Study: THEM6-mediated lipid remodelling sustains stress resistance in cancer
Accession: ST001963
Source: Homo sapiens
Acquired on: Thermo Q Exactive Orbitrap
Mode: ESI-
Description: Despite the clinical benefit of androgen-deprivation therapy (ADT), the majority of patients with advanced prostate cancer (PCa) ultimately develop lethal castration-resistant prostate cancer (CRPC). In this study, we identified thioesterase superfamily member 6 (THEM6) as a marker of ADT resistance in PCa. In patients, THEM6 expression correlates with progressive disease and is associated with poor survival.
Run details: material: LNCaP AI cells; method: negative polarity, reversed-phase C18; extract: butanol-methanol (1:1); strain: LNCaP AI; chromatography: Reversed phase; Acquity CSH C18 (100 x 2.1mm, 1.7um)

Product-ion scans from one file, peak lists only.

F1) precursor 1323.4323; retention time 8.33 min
"Ion m/z","intensity %"
"98.9880","5"
"120.0682","5"
"241.0117","6"
"283.2637","11"
"305.2498","12"
"581.3099","7"
"702.5676","6"
"887.5689","100"
"1020.8544","7"
"1097.5081","7"
"1287.1154","6"

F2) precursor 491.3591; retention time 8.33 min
"Ion m/z","intensity %"
"59.7051","8"
"72.7175","10"
"74.4708","9"
"108.3445","9"
"109.7918","10"
"111.0493","9"
"153.8556","9"
"473.1904","100"

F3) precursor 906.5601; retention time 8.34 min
"Ion m/z","intensity %"
"78.9588","35"
"96.9696","100"
"209.7821","4"
"213.2677","5"
"409.1250","5"
"430.9483","5"
"679.1952","6"
"761.1158","6"
"853.7939","5"

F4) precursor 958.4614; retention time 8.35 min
"Ion m/z","intensity %"
"91.8714","6"
"96.9695","17"
"126.8325","7"
"138.8551","7"
"279.2331","100"
"281.2487","37"
"426.3291","10"
"705.2261","8"
"740.5293","51"
"860.4792","23"

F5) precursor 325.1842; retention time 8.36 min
"Ion m/z","intensity %"
"53.8971","1"
"111.1521","1"
"121.0799","1"
"121.0885","1"
"183.0123","1"
"287.1799","1"
"325.1846","100"

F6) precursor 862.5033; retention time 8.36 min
"Ion m/z","intensity %"
"96.9699","11"
"140.0125","10"
"180.2283","11"
"257.2281","18"
"281.2484","16"
"283.2646","71"
"299.7632","10"
"301.2181","100"
"303.2341","46"
"764.5288","15"

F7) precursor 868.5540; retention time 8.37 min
"Ion m/z","intensity %"
"66.9722","6"
"78.9587","29"
"96.9696","100"
"412.8119","6"
"484.7603","6"

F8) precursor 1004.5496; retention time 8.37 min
"Ion m/z","intensity %"
"78.9588","33"
"96.9697","100"
"194.9462","8"
"214.9200","9"
"539.1021","8"

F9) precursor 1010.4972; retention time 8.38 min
"Ion m/z","intensity %"
"78.9588","13"
"92.0678","6"
"96.9697","100"
"176.9359","32"
"194.9466","18"
"244.1549","8"
"263.7414","8"
"485.3334","8"
"661.1415","8"

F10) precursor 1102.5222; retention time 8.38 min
"Ion m/z","intensity %"
"78.9584","29"
"96.9696","100"
"175.0192","14"
"176.9357","15"
"194.9476","17"
"299.2614","14"
"414.8914","16"
"858.2001","16"
"969.3684","18"

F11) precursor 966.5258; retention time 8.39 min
"Ion m/z","intensity %"
"78.9589","27"
"96.9696","100"
"116.1119","7"
"135.0455","7"
"176.9366","9"
"218.0534","9"
"311.2236","9"
"337.2270","7"

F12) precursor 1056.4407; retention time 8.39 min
"Ion m/z","intensity %"
"82.8700","19"
"96.9696","32"
"119.9152","20"
"119.9389","21"
"120.0760","23"
"198.9171","23"
"216.9290","100"
"279.2321","95"
"281.2511","42"
"309.3497","27"
"349.1104","21"
"489.7644","26"
"740.5276","41"
"838.5566","90"
"860.4795","39"

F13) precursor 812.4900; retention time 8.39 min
"Ion m/z","intensity %"
"78.9586","18"
"96.9695","17"
"152.9962","21"
"253.2176","34"
"255.2324","31"
"259.2427","4"
"279.2332","100"
"281.2491","22"
"283.2646","42"
"303.2008","4"
"303.2332","75"
"305.2489","13"
"419.2574","12"
"466.3302","10"
"714.5136","24"
"725.5128","14"
"752.5646","20"

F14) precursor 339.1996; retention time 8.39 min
"Ion m/z","intensity %"
"181.1964","2"
"281.2778","2"
"339.2004","100"

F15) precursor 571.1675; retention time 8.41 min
"Ion m/z","intensity %"
"473.1899","100"
"474.1931","6"

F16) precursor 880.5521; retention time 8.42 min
"Ion m/z","intensity %"
"78.9587","27"
"96.9696","100"
"162.2106","6"
"376.9662","6"
"391.1983","6"
"406.2030","7"
"771.3941","7"
"820.5424","8"

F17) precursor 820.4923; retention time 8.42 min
"Ion m/z","intensity %"
"82.8687","6"
"134.8451","7"
"186.9503","7"
"218.0485","7"
"277.2168","13"
"277.7374","7"
"303.2330","100"
"304.2345","6"
"305.2477","10"
"541.5787","8"
"722.5156","14"

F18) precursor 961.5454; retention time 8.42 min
"Ion m/z","intensity %"
"96.9600","28"
"96.9699","5"
"223.0011","4"
"241.0122","16"
"281.2492","26"
"283.2641","33"
"419.2543","15"
"581.3110","5"
"863.5698","100"
"864.5697","6"

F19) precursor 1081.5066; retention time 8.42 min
"Ion m/z","intensity %"
"223.0017","4"
"241.0112","17"
"281.2494","16"
"283.2647","18"
"419.2562","8"
"863.5690","100"

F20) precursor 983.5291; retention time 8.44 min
"Ion m/z","intensity %"
"152.9961","8"
"223.0022","4"
"241.0125","28"
"281.2494","36"
"283.2643","32"
"419.2567","16"
"519.9756","6"
"863.5686","100"

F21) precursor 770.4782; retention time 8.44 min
"Ion m/z","intensity %"
"78.9587","9"
"227.2019","27"
"253.2177","100"
"281.2490","13"
"436.2840","5"
"672.5007","33"

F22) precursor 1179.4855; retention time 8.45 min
"Ion m/z","intensity %"
"113.8833","5"
"221.8104","5"
"283.2638","6"
"461.8108","5"
"581.3026","7"
"666.2055","5"
"806.2861","5"
"863.5704","100"
"1022.4097","5"

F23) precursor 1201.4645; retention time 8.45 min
"Ion m/z","intensity %"
"152.9946","5"
"241.0121","5"
"281.2466","5"
"283.2648","8"
"419.2564","9"
"753.4946","5"
"863.5706","100"
"902.9578","5"

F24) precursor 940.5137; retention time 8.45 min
"Ion m/z","intensity %"
"78.9586","27"
"87.0319","6"
"96.9698","72"
"176.9355","10"
"191.8557","6"
"198.9182","9"
"216.9280","11"
"248.9928","8"
"271.8533","7"
"303.2331","100"
"436.2857","9"
"478.3183","6"
"548.2507","6"
"722.5166","45"
"833.8370","8"
"842.4734","13"

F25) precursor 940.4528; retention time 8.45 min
"Ion m/z","intensity %"
"78.9589","13"
"81.8740","7"
"96.9695","48"
"198.9174","15"
"216.9282","6"
"221.9744","6"
"278.8189","6"
"303.2333","100"
"305.3813","6"
"534.9459","6"
"722.5180","52"
"842.4780","10"
"848.5707","7"

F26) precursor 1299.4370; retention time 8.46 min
"Ion m/z","intensity %"
"92.9423","6"
"281.2515","8"
"581.3144","6"
"863.5748","100"

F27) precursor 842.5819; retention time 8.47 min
"Ion m/z","intensity %"
"70.9945","6"
"73.0854","6"
"78.9586","40"
"96.9696","100"
"108.8783","6"
"109.9054","6"
"193.1233","7"
"279.2342","8"
"281.2453","9"
"292.1106","6"
"293.2494","9"
"303.2332","80"
"722.5143","14"

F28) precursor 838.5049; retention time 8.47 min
"Ion m/z","intensity %"
"78.9587","29"
"96.9697","13"
"152.9961","41"
"253.2174","16"
"255.2332","25"
"279.2329","100"
"281.2487","53"
"283.2643","78"
"284.2686","5"
"303.2333","31"
"305.2490","55"
"307.2639","5"
"329.2486","5"
"331.2647","24"
"419.2567","24"
"437.2675","10"
"740.5269","42"
"751.5286","26"
"778.5786","10"

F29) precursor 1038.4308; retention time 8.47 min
"Ion m/z","intensity %"
"78.9589","15"
"91.9779","10"
"96.9696","24"
"97.8892","11"
"198.9184","42"
"216.9285","82"
"275.7575","11"
"303.2343","100"
"436.2834","18"
"607.2156","13"
"722.5144","55"
"842.4764","72"

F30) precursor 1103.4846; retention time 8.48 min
"Ion m/z","intensity %"
"78.9588","10"
"95.9561","9"
"139.0036","9"
"147.9126","10"
"178.8577","10"
"241.0125","12"
"281.2483","18"
"283.2642","16"
"754.3895","14"
"863.5709","100"
"939.7625","12"

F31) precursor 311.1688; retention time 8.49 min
"Ion m/z","intensity %"
"66.0963","1"
"126.8758","1"
"137.0139","1"
"149.0971","1"
"161.1573","1"
"183.0123","3"
"185.1179","1"
"208.2568","1"
"221.2568","1"
"311.1692","100"

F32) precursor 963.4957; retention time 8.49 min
"Ion m/z","intensity %"
"78.9586","11"
"96.9601","30"
"110.9523","7"
"126.1632","6"
"179.8915","7"
"209.7959","7"
"221.8785","8"
"241.0124","16"
"281.2486","28"
"282.2520","13"
"283.2636","15"
"284.2666","11"
"419.0596","8"
"570.3808","8"
"631.2020","9"
"651.3364","7"
"656.7275","9"
"784.4387","14"
"865.5764","100"
"963.4888","50"

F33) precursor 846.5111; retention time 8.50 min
"Ion m/z","intensity %"
"196.0379","5"
"303.2334","52"
"329.2493","100"
"330.2507","4"
"436.2821","12"
"462.2982","10"
"748.5317","43"

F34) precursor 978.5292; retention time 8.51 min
"Ion m/z","intensity %"
"78.9588","32"
"96.9696","100"
"176.9362","18"
"194.9467","13"

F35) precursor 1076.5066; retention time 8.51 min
"Ion m/z","intensity %"
"78.9588","36"
"96.9696","100"
"176.9357","23"
"194.9470","25"
"880.5554","17"

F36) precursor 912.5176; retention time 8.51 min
"Ion m/z","intensity %"
"78.9587","23"
"96.9697","100"
"176.9358","12"
"194.9462","12"
"827.2274","5"

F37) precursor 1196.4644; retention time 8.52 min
"Ion m/z","intensity %"
"96.9696","33"
"198.9177","67"
"216.9286","100"
"296.0184","6"
"314.9067","10"
"341.7302","5"
"378.1128","5"
"541.8055","6"
"712.8495","7"
"1048.8066","6"

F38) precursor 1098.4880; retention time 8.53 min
"Ion m/z","intensity %"
"78.9587","30"
"96.9697","58"
"113.0459","5"
"176.9364","8"
"198.9182","75"
"216.9284","100"
"224.8079","5"
"434.3569","7"
"455.2455","6"
"540.2062","6"
"547.0218","6"
"807.0263","8"
"836.0745","6"

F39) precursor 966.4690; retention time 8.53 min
"Ion m/z","intensity %"
"78.9586","18"
"96.9696","91"
"114.9561","9"
"198.9182","37"
"303.2326","70"
"329.2494","75"
"398.1016","10"
"404.9577","11"
"436.2844","12"
"462.3040","15"
"748.5225","100"
"868.4779","15"

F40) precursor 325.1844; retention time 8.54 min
"Ion m/z","intensity %"
"50.0170","1"
"54.0437","1"
"73.1030","1"
"74.0760","1"
"85.1188","1"
"156.1533","1"
"183.0133","2"
"325.1846","100"

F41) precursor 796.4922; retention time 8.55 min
"Ion m/z","intensity %"
"253.2174","100"
"281.2484","12"
"462.3006","10"
"698.5199","19"

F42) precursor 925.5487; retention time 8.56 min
"Ion m/z","intensity %"
"78.9588","29"
"96.9696","100"
"176.9362","10"
"194.9466","4"
"715.5811","18"
"827.5760","19"

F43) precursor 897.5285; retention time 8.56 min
"Ion m/z","intensity %"
"96.9604","6"
"152.9958","4"
"283.2646","39"
"305.2490","100"
"306.2520","5"
"385.1126","4"
"531.0687","4"
"535.5663","5"
"588.1782","5"
"658.8774","5"
"799.5511","60"

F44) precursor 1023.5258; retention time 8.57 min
"Ion m/z","intensity %"
"78.9588","24"
"96.9697","100"
"176.9350","7"
"194.9476","7"
"202.8712","5"
"300.9590","4"
"344.7826","4"
"596.3988","6"
"715.5822","24"
"790.4933","5"
"827.5703","46"
"862.5812","6"
"1006.7151","5"

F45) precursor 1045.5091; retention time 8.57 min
"Ion m/z","intensity %"
"78.9588","13"
"83.9050","7"
"96.9697","61"
"103.9404","6"
"135.9629","6"
"198.9175","67"
"216.9284","100"
"549.6570","9"
"554.6183","10"
"564.1009","8"
"726.5729","8"
"810.1459","9"
"881.9007","9"

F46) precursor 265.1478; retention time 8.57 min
"Ion m/z","intensity %"
"96.9601","27"
"265.1480","100"

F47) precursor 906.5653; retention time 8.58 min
"Ion m/z","intensity %"
"78.9587","31"
"96.9696","100"

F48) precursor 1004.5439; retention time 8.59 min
"Ion m/z","intensity %"
"78.9588","28"
"96.9696","100"
"176.9362","18"
"194.9467","15"

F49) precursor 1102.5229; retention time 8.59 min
"Ion m/z","intensity %"
"78.9587","38"
"96.9696","100"
"167.1119","4"
"176.9367","23"
"194.9470","21"
"593.2100","5"
"794.5814","4"
"906.5723","17"

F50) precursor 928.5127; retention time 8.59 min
"Ion m/z","intensity %"
"78.9587","22"
"96.9697","100"
"176.9363","20"
"194.9470","12"

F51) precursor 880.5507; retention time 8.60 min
"Ion m/z","intensity %"
"78.9589","30"
"96.9696","100"
"113.0138","4"
"178.7818","4"
"281.2496","6"
"305.2480","7"
"331.2643","30"
"333.1870","4"
